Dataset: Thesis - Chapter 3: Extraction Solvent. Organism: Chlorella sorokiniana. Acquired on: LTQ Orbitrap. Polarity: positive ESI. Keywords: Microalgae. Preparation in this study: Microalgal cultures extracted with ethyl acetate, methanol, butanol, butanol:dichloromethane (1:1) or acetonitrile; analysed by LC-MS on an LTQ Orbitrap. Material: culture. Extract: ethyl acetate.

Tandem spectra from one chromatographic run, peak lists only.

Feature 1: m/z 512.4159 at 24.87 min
strong (>30%): 327.2014
medium (5-30%): 205.0016 205.0113 252.2125 284.0690 302.3369 334.9998
weak (<5%): 329.1783 366.1254 468.7101

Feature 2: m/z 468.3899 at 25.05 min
strong (>30%): 205.0150 283.1752
medium (5-30%): 204.9293 205.0054 205.0245 205.1003 249.8758 279.1591 284.0699 373.2703

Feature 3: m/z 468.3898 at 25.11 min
strong (>30%): 205.0130 283.1752
medium (5-30%): 204.9285 204.9941 205.0325 205.0978 249.8766 277.9931 279.1590 284.0698

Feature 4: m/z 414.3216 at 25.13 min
strong (>30%): 205.0141 271.1541
medium (5-30%): 149.0231 205.0006 205.0296 249.8720 252.1961 279.1582 284.0697 329.3994

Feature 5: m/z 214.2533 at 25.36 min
strong (>30%): 205.0092 214.2529
medium (5-30%): 58.8989 151.9911 188.2351 205.0940
weak (<5%): 75.0816 103.9304 138.9345

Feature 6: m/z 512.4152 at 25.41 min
strong (>30%): 205.0147 327.2015
medium (5-30%): 204.9298 204.9961 205.1002 252.2016 284.0706 373.2701 418.4760 472.4170

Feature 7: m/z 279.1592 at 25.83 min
strong (>30%): 149.0236 205.0120
medium (5-30%): 162.8844 167.0347 174.9532 204.9265 205.0961 219.8060 267.1333 271.0993

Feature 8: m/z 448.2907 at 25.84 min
strong (>30%): 329.1597 403.2326
medium (5-30%): 205.0049 205.0192 205.0370 217.0337 273.0974 284.0700 361.2205 418.4691

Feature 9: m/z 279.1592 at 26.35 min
strong (>30%): 149.0233 205.0118
medium (5-30%): 111.8843 125.8849 149.0627 156.1305 167.0340 204.9272 205.0973 223.8736

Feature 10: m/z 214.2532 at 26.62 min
strong (>30%): 205.0159 214.2530
medium (5-30%): 58.9268 59.0789 78.0611 107.9820 194.8913 204.9982 205.0067 205.0321

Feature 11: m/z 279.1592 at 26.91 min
strong (>30%): 149.0233 205.0092
medium (5-30%): 104.0107 114.0351 117.9181 167.0336 205.0950 226.7911 231.0560 233.2243

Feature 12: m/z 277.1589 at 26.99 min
strong (>30%): 133.0649 205.0097
medium (5-30%): 157.0496 193.9985 204.9256 206.1358 213.2475 249.8677 252.2236 259.3116

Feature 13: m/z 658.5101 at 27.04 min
strong (>30%): 459.2803
medium (5-30%): 205.0116 205.0323 284.0701 415.2522 472.4512 537.6962
weak (<5%): 292.9940 537.5385 538.5676

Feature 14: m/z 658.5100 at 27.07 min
strong (>30%): 459.2805
medium (5-30%): 204.9830 205.0005 205.0099 284.0695 472.4278 645.6892
weak (<5%): 204.9246 336.0878 371.2312

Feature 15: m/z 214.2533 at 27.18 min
strong (>30%): 205.0058 214.2532
medium (5-30%): 57.0777 90.0968 96.9860 141.9152 204.9200 205.0895

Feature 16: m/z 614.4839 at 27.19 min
strong (>30%): 415.2541
medium (5-30%): 204.9882 205.0074 205.0281 284.0693 355.9163 426.1689 472.4062
weak (<5%): 274.2324 302.2838

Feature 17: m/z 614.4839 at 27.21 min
strong (>30%): 415.2535
medium (5-30%): 205.0049 205.0138 249.8693 274.2356 284.0701
weak (<5%): 204.9288 524.0475 537.4930 551.4055

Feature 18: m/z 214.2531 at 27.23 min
strong (>30%): 205.0051 214.2532
medium (5-30%): 52.0109 58.9579 62.9227 94.9668 112.0996 122.8472 140.1026 171.0600

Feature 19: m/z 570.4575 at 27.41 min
strong (>30%): 371.2274
medium (5-30%): 205.0151 284.0695 373.2628 472.4092
weak (<5%): 225.2153 249.8696 418.4688 448.4041 560.6030

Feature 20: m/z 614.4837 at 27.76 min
strong (>30%): 415.2539
medium (5-30%): 204.9944 205.0127 205.0317 274.2233 284.0696 371.2297 373.2476 418.4503 472.3885

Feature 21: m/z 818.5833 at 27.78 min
strong (>30%): 255.2320
medium (5-30%): 284.0697 524.8585 537.5143 581.4288 617.0511 645.6418 733.0667 789.2269 806.6819

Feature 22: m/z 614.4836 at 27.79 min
strong (>30%): 415.2538
medium (5-30%): 204.9929 205.0123 284.0695 418.4493 467.0507
weak (<5%): 205.0330 259.3255 363.0164 472.3898

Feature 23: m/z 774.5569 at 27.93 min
strong (>30%): 205.0102 255.2318
medium (5-30%): 226.9293 284.0697 418.4430 525.6099 542.8003 638.1805 645.6475 748.4617

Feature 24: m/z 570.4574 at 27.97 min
strong (>30%): 371.2278
medium (5-30%): 205.0043 205.0137 284.0700
weak (<5%): 252.2045 373.2688 460.0847 472.4196 481.4421 537.5125

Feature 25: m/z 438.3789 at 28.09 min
strong (>30%): 205.0178 239.1489
medium (5-30%): 204.9320 204.9939 205.0082 205.1028 284.0697 317.7882 378.0507 418.4481

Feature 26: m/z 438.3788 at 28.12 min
strong (>30%): 205.0190 239.1488
medium (5-30%): 204.9963 205.0070 205.1043 242.1197 249.8593 284.0702 339.7195 418.4471

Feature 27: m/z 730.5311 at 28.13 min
strong (>30%): 205.0205 255.2320
medium (5-30%): 205.0382 205.1062 274.2229 284.0701 385.2343 399.6550 498.7328 645.6434

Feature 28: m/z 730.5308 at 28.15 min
strong (>30%): 255.2320
medium (5-30%): 205.0029 205.0155 205.0319 205.1006 279.1607 284.0697 373.2106 621.5238 645.6251

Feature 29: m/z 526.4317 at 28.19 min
strong (>30%): 327.2014
medium (5-30%): 205.0092 205.0185 205.0333 284.0697
weak (<5%): 252.1853 266.8430 317.0677 329.3930 421.3742

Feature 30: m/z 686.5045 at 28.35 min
strong (>30%): 205.0116 255.2318
medium (5-30%): 204.9915 205.0293 252.2124 284.0693 472.4038 617.0183 625.5714 645.6568
